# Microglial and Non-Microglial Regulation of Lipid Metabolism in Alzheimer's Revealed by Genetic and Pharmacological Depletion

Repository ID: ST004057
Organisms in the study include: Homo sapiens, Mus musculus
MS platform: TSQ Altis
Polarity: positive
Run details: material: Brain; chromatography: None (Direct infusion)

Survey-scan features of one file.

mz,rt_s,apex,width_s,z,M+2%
874.9,330,2.3e5,9,-,-
994.9,330,2.2e5,10,-,-
659.3,330,2.1e5,10,-,-
903.1,331,2.9e5,17,-,-
899.1,331,2.7e5,7,-,-
924.0,331,2.2e5,16,-,-
633.6,331,2.1e5,27,-,-
674.6,331,2.5e5,13,-,-
626.7,331,2.4e5,6,-,-
988.2,331,2.0e5,22,-,-
868.7,332,2.8e5,8,-,-
728.8,332,2.6e5,38,-,-
952.0,332,2.2e5,6,-,-
676.0,332,2.1e5,13,-,-
830.1,332,2.0e5,6,-,-
614.6,333,2.7e5,10,-,-
648.8,333,2.7e5,30,-,-
865.4,333,2.6e5,29,-,-
620.7,333,2.6e5,46,-,-
893.5,333,2.5e5,7,-,-
976.3,333,2.5e5,7,-,-
643.2,333,2.4e5,17,-,-
663.4,333,2.4e5,10,-,-
974.2,333,2.3e5,8,-,-
964.5,333,2.2e5,17,-,-
645.1,333,2.1e5,10,-,-
905.2,333,2.0e5,13,-,-
998.6,333,1.7e5,4,-,-
954.4,334,2.7e5,30,-,-
631.7,334,2.6e5,16,-,-
937.4,334,2.5e5,6,-,-
990.7,334,2.4e5,44,-,-
887.1,334,2.1e5,14,-,-
654.6,335,2.8e5,40,-,-
887.5,335,2.8e5,37,-,-
968.4,335,2.4e5,16,-,-
716.9,335,2.4e5,8,-,-
972.5,335,2.2e5,13,-,-
933.3,335,2.1e5,19,-,-
685.6,335,2.6e5,37,-,-
627.2,335,2.4e5,15,-,-
999.4,335,2.4e5,10,-,-
705.8,335,2.3e5,32,-,-
960.9,335,2.2e5,8,-,-
866.9,335,2.2e5,18,-,-
919.0,335,2.2e5,15,-,-
867.9,335,2.2e5,12,-,-
660.3,335,2.0e5,8,-,-
880.8,335,2.0e5,6,-,-
936.9,336,2.9e5,3,1,-
882.4,336,2.8e5,28,-,-
925.5,336,2.6e5,23,-,-
611.8,336,2.4e5,59,-,-
873.9,336,2.3e5,4,-,-
729.4,336,2.3e5,22,-,-
719.9,336,2.2e5,6,-,-
969.8,336,2.2e5,17,-,-
860.8,336,2.1e5,10,-,-
968.9,336,2.0e5,12,-,-
845.0,336,1.4e5,8,-,-
609.4,337,2.7e5,15,-,-
913.8,337,2.6e5,12,-,-
986.5,337,2.5e5,9,-,-
963.9,337,2.2e5,14,-,-
877.1,337,2.1e5,8,-,-
668.8,338,3.0e5,8,-,-
748.8,338,2.8e5,6,-,-
959.6,338,2.8e5,28,-,-
993.9,338,2.8e5,11,1,-
616.9,338,2.7e5,28,-,-
953.7,338,2.6e5,10,-,-
835.9,338,2.5e5,5,-,-
749.8,338,2.5e5,9,-,-
870.8,338,2.3e5,11,-,-
939.0,338,2.3e5,22,-,-
628.8,338,2.3e5,10,-,-
980.0,338,2.3e5,7,-,-
974.7,338,2.2e5,9,-,-
676.9,338,1.5e5,7,-,-
685.0,339,2.8e5,19,-,-
927.5,339,2.7e5,53,-,-
863.8,339,2.7e5,13,-,-
988.8,339,2.6e5,26,-,-
662.9,339,2.6e5,38,-,-
919.6,339,2.3e5,19,-,-
666.8,339,2.2e5,7,-,-
633.9,339,1.8e5,7,-,-
744.2,339,3.0e5,7,-,-
649.3,339,2.5e5,22,-,-
995.3,339,2.4e5,5,-,-
968.8,339,2.2e5,10,-,-
711.8,340,2.7e5,6,-,-
905.7,340,2.5e5,30,-,-
703.6,340,2.4e5,34,-,-
610.2,340,2.3e5,7,-,-
978.1,340,2.2e5,6,-,-
952.9,340,1.8e5,10,-,-
646.5,341,2.8e5,12,-,-
719.0,341,2.7e5,48,-,-
604.1,341,2.7e5,35,-,-
